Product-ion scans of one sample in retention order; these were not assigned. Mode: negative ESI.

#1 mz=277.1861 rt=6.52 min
strong (>30%): 277.189

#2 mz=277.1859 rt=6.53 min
strong (>30%): 277.183

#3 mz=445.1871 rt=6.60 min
strong (>30%): 427.113 340.831

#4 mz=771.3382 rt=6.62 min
strong (>30%): 265.107 145.051
medium (5-30%): 266.115 265.092

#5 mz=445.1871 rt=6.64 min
strong (>30%): 343.148 297.156

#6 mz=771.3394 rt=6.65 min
strong (>30%): 265.109
medium (5-30%): 385.169 283.112 145.051 115.040

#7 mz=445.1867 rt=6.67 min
strong (>30%): 365.167

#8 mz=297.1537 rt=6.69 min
strong (>30%): 297.154
medium (5-30%): 183.014

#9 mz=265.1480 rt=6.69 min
strong (>30%): 265.149

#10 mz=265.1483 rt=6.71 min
strong (>30%): 265.150

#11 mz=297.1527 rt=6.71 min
strong (>30%): 297.151
medium (5-30%): 297.139

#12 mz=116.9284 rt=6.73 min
strong (>30%): 116.929

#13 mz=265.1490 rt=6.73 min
strong (>30%): 265.146

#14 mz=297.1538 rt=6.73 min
strong (>30%): 297.153
medium (5-30%): 183.012

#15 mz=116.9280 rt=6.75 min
strong (>30%): 116.929 100.927

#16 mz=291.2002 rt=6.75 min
strong (>30%): 291.202

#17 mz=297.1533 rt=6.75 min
strong (>30%): 297.154

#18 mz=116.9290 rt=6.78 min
strong (>30%): 116.929 100.935 100.926

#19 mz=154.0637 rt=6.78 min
strong (>30%): 139.038

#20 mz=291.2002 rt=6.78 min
strong (>30%): 291.200

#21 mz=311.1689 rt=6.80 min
strong (>30%): 311.169
medium (5-30%): 184.018

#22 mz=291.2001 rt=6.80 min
strong (>30%): 291.198

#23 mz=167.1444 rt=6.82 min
strong (>30%): 109.063

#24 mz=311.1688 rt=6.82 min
strong (>30%): 311.167
medium (5-30%): 221.068 197.027 188.939 183.013

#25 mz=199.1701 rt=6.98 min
strong (>30%): 199.169

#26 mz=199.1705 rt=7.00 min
strong (>30%): 199.170

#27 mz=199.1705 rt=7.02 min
strong (>30%): 199.171
medium (5-30%): 102.106

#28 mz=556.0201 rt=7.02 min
strong (>30%): 311.171 116.930

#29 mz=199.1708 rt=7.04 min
strong (>30%): 199.170
medium (5-30%): 199.090

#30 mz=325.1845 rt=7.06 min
strong (>30%): 325.183

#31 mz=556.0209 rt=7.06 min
strong (>30%): 482.042

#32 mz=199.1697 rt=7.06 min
strong (>30%): 199.168

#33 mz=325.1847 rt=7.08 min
strong (>30%): 325.186

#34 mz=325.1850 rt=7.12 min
strong (>30%): 325.184
medium (5-30%): 184.020

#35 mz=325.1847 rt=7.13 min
strong (>30%): 325.185

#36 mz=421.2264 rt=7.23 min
strong (>30%): 421.223 325.185 325.172
medium (5-30%): 272.165 157.120

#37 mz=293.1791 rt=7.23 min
strong (>30%): 293.183
medium (5-30%): 220.147 206.949 164.931

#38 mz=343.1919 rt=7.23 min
strong (>30%): 343.191

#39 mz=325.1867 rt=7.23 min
strong (>30%): 325.185
weak (<5%): 184.018 183.012

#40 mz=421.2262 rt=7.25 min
strong (>30%): 421.223
medium (5-30%): 325.188 227.132

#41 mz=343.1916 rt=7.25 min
strong (>30%): 343.191
medium (5-30%): 343.241

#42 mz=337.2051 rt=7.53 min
strong (>30%): 337.209

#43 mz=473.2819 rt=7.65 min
strong (>30%): 473.281
medium (5-30%): 473.388 472.174

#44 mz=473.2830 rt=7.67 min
strong (>30%): 473.283
medium (5-30%): 126.905

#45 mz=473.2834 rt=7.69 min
strong (>30%): 473.282

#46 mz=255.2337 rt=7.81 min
strong (>30%): 255.234

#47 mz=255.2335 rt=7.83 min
strong (>30%): 255.233

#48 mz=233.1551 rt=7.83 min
strong (>30%): 233.154

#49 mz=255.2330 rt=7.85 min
strong (>30%): 255.234

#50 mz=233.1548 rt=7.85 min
strong (>30%): 233.155

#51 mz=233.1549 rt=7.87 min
strong (>30%): 233.156
weak (<5%): 154.948

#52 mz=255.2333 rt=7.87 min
strong (>30%): 255.233
weak (<5%): 183.896

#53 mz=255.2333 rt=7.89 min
strong (>30%): 255.234
medium (5-30%): 237.218

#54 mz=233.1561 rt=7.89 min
strong (>30%): 233.154

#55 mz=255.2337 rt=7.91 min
strong (>30%): 255.232

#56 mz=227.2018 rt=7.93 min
strong (>30%): 227.202

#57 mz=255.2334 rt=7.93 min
strong (>30%): 255.234

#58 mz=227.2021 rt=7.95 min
strong (>30%): 227.202
weak (<5%): 206.953

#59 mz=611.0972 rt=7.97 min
strong (>30%): 533.351

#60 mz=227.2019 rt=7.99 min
strong (>30%): 227.203
medium (5-30%): 188.940

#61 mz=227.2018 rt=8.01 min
strong (>30%): 227.202
weak (<5%): 122.969

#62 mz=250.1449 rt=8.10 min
strong (>30%): 250.145
medium (5-30%): 206.951

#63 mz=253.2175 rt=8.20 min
strong (>30%): 253.218

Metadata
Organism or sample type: Asparagopsis taxiformis
Instrument: Bruker timsTOF
Material: gametophyte thalli
Time: Winter
Sampling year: 2021
Sample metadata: temp: 20; sample source: sample
Title: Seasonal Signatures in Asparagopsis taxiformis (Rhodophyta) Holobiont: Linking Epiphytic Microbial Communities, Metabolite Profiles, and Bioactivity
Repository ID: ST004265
